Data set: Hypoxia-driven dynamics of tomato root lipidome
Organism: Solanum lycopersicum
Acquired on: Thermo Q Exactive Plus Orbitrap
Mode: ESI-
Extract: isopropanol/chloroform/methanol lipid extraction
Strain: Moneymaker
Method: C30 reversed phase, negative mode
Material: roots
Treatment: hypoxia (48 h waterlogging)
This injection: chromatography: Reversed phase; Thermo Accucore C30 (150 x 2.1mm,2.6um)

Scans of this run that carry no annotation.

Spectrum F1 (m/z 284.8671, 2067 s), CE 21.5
# m/z | abundance [%]
70.9405 | 6
70.9447 | 4
112.9840 | 9
158.8895 | 13
252.8770 | 100
284.8681 | 2

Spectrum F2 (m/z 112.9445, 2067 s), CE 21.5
# m/z | abundance [%]
59.0488 | 2
68.9942 | 100

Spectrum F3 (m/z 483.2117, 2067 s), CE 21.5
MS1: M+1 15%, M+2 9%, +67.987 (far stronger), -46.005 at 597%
# m/z | abundance [%]
51.0008 | 11
68.9940 | 12
100.9318 | 17
112.9840 | 44
115.9192 | 51
127.9370 | 13
147.8428 | 10
154.1476 | 13
158.9745 | 100

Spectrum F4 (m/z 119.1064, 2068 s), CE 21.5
# m/z | abundance [%]
61.9867 | 85
100.9247 | 100
107.9285 | 38

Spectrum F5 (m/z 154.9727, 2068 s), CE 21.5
# m/z | abundance [%]
58.9899 | 14
60.9856 | 27
68.9942 | 18
70.9414 | 4
101.0369 | 3
111.0438 | 2
112.9842 | 100
154.9726 | 2

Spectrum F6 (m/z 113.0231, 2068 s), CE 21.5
# m/z | abundance [%]
59.0487 | 2
68.9942 | 100

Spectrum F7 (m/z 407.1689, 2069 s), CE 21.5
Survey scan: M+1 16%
# m/z | abundance [%]
63.6442 | 2
67.8779 | 3
68.9943 | 7
69.5497 | 16
69.5540 | 21
74.3741 | 3
97.2647 | 3
112.9842 | 100
144.4662 | 2
353.8115 | 3

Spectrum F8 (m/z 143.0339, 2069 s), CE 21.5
# m/z | abundance [%]
62.6404 | 33
71.2029 | 45
71.2082 | 100
71.2119 | 68
74.6982 | 30
84.6642 | 28
109.4075 | 31
113.9249 | 38

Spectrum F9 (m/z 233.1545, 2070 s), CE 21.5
# m/z | abundance [%]
83.0486 | 2
97.0643 | 1
112.9842 | 11
113.0215 | 1
137.0031 | 2
138.9987 | 29
144.9512 | 2
157.8840 | 6
158.8830 | 2
158.8923 | 4
159.0656 | 2
159.8930 | 8
176.9419 | 1
188.9415 | 7
200.8659 | 3
200.9392 | 22
201.8640 | 3
201.9402 | 25
233.1523 | 100

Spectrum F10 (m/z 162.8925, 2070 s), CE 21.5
# m/z | abundance [%]
71.0122 | 1
96.8858 | 1
101.9230 | 1
118.9913 | 4
119.0491 | 4
135.1521 | 1
162.8925 | 100

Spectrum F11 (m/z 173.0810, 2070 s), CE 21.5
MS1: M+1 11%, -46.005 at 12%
# m/z | abundance [%]
55.0356 | 2
59.0122 | 9
68.0302 | 3
78.9530 | 5
89.0227 | 3
104.9525 | 3
111.0802 | 56
112.9843 | 13
116.9268 | 3
127.1115 | 6
129.0541 | 3
129.0909 | 4
145.0858 | 3
156.8934 | 6
161.0038 | 3
173.0810 | 100

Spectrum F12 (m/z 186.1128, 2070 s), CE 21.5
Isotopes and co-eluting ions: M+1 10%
# m/z | abundance [%]
93.9953 | 2
101.9452 | 2
112.9838 | 4
125.0958 | 59
142.8970 | 17
146.0670 | 2
156.9530 | 2
158.8919 | 21
169.0863 | 2
186.1126 | 100

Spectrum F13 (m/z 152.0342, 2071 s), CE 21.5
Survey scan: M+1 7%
# m/z | abundance [%]
64.0259 | 2
122.0363 | 5
152.0341 | 100

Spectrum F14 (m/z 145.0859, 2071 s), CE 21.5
# m/z | abundance [%]
83.0487 | 25
99.0800 | 17
99.9240 | 3
100.9321 | 38
101.0594 | 26
115.9194 | 100
116.9194 | 13
117.9021 | 3
126.9247 | 4
134.0148 | 3
145.0860 | 21

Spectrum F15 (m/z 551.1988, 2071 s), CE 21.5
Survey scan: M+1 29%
# m/z | abundance [%]
68.9942 | 12
112.9842 | 100

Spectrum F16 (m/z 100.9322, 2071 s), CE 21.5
# m/z | abundance [%]
59.9824 | 2
100.9322 | 100

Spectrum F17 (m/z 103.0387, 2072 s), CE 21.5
# m/z | abundance [%]
57.0331 | 100
59.0122 | 5
59.0488 | 34
61.9867 | 8
103.0387 | 29

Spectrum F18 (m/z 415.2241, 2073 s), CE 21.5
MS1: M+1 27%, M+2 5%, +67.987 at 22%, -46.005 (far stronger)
# m/z | abundance [%]
54.7086 | 18
66.2753 | 18
70.5107 | 100
70.5149 | 48
100.7956 | 21
116.7462 | 18
142.3678 | 22
212.9101 | 40
213.9115 | 37

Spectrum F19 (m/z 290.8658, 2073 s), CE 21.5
# m/z | abundance [%]
112.9843 | 3
164.8878 | 10
258.8757 | 100
290.8652 | 3

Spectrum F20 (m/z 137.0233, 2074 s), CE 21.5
# m/z | abundance [%]
54.9371 | 8
93.0331 | 100
93.0442 | 24
108.0204 | 18
137.0231 | 94

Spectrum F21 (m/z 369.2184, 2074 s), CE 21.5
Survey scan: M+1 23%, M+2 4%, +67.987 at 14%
# m/z | abundance [%]
59.0123 | 4
108.0693 | 4
112.9843 | 9
116.9353 | 4
180.9127 | 4
232.9862 | 37
233.1441 | 6
233.1657 | 59
295.1819 | 100
320.9094 | 4

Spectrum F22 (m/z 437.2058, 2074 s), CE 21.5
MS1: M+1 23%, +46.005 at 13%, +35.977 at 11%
# m/z | abundance [%]
68.9942 | 10
112.9842 | 100

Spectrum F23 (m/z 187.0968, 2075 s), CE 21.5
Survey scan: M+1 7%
# m/z | abundance [%]
55.0654 | 1
59.0123 | 2
77.9666 | 1
85.1103 | 1
99.9245 | 4
115.9195 | 3
125.0596 | 2
125.0958 | 48
126.0993 | 3
133.0333 | 1
142.8970 | 11
143.0700 | 2
143.8980 | 16
158.8920 | 19
159.8929 | 25
169.0858 | 2
187.0969 | 100

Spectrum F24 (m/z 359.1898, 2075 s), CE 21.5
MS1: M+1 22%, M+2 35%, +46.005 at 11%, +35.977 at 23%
# m/z | abundance [%]
69.0125 | 100
70.9818 | 3
112.9843 | 11
114.9310 | 3
233.1655 | 15
295.1811 | 10
338.0613 | 4

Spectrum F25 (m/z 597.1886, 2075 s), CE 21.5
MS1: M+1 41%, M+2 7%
# m/z | abundance [%]
69.9273 | 8
69.9315 | 20
72.1001 | 3
100.9321 | 17
112.9842 | 19
114.8739 | 2
115.9193 | 42
116.9274 | 3
158.9744 | 100
363.4211 | 3
505.5005 | 3
539.3207 | 4
545.1776 | 3

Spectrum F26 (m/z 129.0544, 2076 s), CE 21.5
# m/z | abundance [%]
85.0281 | 100
112.0792 | 14
129.0545 | 23

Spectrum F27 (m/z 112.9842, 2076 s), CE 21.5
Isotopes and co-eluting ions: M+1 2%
# m/z | abundance [%]
59.0487 | 2
68.9942 | 100
112.9842 | 9

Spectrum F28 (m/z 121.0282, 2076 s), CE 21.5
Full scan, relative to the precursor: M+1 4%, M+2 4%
# m/z | abundance [%]
56.5208 | 2
69.7850 | 2
70.1953 | 2
70.3158 | 7
70.3201 | 8
89.5061 | 1
94.0286 | 3
97.2641 | 2
121.0282 | 100

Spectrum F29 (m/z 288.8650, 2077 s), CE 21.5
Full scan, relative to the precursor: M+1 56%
# m/z | abundance [%]
162.8875 | 11
256.8749 | 100
288.8646 | 4

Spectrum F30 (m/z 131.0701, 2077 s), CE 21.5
# m/z | abundance [%]
59.0123 | 13
69.0330 | 13
82.9838 | 13
85.0644 | 36
87.0437 | 100
99.9245 | 30
113.9250 | 26
117.9471 | 12
131.0699 | 79

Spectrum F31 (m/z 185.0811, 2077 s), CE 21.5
# m/z | abundance [%]
50.0781 | 3
50.0805 | 3
58.0249 | 3
97.0645 | 5
123.0801 | 9
125.0957 | 16
140.8987 | 63
141.0544 | 4
141.0908 | 47
148.9297 | 3
156.8937 | 100
185.0813 | 35

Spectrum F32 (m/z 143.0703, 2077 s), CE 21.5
# m/z | abundance [%]
71.0959 | 100
89.7393 | 19
97.2655 | 22
113.9248 | 43
119.1147 | 18
131.2652 | 23

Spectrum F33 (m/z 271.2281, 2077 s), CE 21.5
# m/z | abundance [%]
68.9939 | 3
112.9842 | 100
226.9780 | 3
271.2277 | 52

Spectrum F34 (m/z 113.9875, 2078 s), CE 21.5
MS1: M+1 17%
# m/z | abundance [%]
57.0329 | 4
59.0487 | 6
68.9942 | 100
69.9976 | 87
113.9876 | 17

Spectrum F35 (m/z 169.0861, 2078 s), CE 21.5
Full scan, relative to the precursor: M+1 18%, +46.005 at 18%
# m/z | abundance [%]
55.9126 | 3
63.0494 | 2
71.0487 | 11
97.0644 | 7
123.0805 | 5
125.0597 | 8
125.0958 | 100
141.0919 | 3
169.0860 | 48

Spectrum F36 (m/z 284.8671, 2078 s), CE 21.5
# m/z | abundance [%]
112.9840 | 8
158.8893 | 12
252.8769 | 100
284.8668 | 3

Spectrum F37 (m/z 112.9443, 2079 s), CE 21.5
# m/z | abundance [%]
68.9942 | 100

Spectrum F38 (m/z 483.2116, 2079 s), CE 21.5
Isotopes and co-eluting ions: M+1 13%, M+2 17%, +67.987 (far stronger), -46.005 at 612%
# m/z | abundance [%]
100.9322 | 23
112.9843 | 64
115.9193 | 46
158.9741 | 100
185.9765 | 11
219.1358 | 11

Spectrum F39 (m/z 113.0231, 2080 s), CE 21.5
# m/z | abundance [%]
68.9942 | 100

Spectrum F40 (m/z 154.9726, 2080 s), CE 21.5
# m/z | abundance [%]
58.9899 | 10
60.9856 | 26
68.9942 | 18
101.0368 | 2
111.0802 | 3
112.9842 | 100
154.9725 | 3

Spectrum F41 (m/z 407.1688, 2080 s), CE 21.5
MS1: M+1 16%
# m/z | abundance [%]
61.7075 | 3
68.9940 | 8
69.5498 | 14
69.5540 | 31
71.0650 | 3
86.8035 | 3
94.7690 | 3
97.2685 | 3
107.5617 | 3
110.4538 | 3
112.9843 | 100
113.4580 | 3
166.7128 | 3
239.5673 | 3
246.3698 | 3
376.5427 | 3

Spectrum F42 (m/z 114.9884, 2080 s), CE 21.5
# m/z | abundance [%]
59.0487 | 6
68.9942 | 100
71.0123 | 10
71.0486 | 4
99.9242 | 52
114.9887 | 11

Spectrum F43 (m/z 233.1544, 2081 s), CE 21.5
# m/z | abundance [%]
83.0484 | 1
100.9238 | 1
112.9843 | 11
137.0029 | 2
138.9988 | 35
144.9513 | 2
157.8843 | 9
158.8839 | 5
158.8927 | 5
158.9307 | 2
159.0647 | 3
159.8931 | 10
174.8872 | 1
175.9413 | 1
176.9407 | 2
188.9420 | 7
200.8652 | 4
200.9394 | 27
201.8644 | 3
201.9401 | 28
217.1040 | 1
233.1519 | 100

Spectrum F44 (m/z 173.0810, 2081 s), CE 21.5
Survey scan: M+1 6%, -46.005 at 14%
# m/z | abundance [%]
57.0331 | 3
59.0122 | 8
68.9942 | 3
75.0071 | 3
76.9573 | 5
78.9530 | 6
111.0435 | 3
111.0802 | 58
112.0836 | 4
112.9841 | 12
113.0601 | 3
127.1111 | 4
129.0541 | 6
129.0908 | 6
129.8778 | 3
155.8861 | 3
156.8941 | 5
173.0810 | 100

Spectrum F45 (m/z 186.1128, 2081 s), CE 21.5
# m/z | abundance [%]
70.0606 | 2
70.9985 | 7
71.0847 | 2
112.9841 | 3
125.0959 | 56
142.8971 | 15
158.8922 | 22
186.1126 | 100

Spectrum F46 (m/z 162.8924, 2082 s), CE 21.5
# m/z | abundance [%]
99.1365 | 1
113.9863 | 1
118.9915 | 2
119.0488 | 5
162.8925 | 100

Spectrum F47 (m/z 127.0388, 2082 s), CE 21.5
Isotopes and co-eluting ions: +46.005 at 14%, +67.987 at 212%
# m/z | abundance [%]
71.0125 | 28
83.0488 | 100
127.0387 | 86

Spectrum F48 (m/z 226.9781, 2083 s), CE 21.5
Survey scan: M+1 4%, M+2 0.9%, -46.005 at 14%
# m/z | abundance [%]
68.9942 | 8
69.0678 | 5
112.9842 | 100

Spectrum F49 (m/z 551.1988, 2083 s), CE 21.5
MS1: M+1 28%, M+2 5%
# m/z | abundance [%]
68.9943 | 10
112.9842 | 100

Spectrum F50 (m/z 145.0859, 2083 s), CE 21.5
# m/z | abundance [%]
83.0487 | 30
99.0802 | 17
99.9248 | 4
100.9321 | 40
101.0594 | 31
101.9323 | 7
115.9194 | 100
116.9194 | 10
116.9271 | 5
145.0858 | 21

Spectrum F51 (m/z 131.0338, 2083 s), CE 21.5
# m/z | abundance [%]
59.0124 | 12
85.0644 | 38
87.0436 | 100
113.9248 | 25
131.0339 | 33
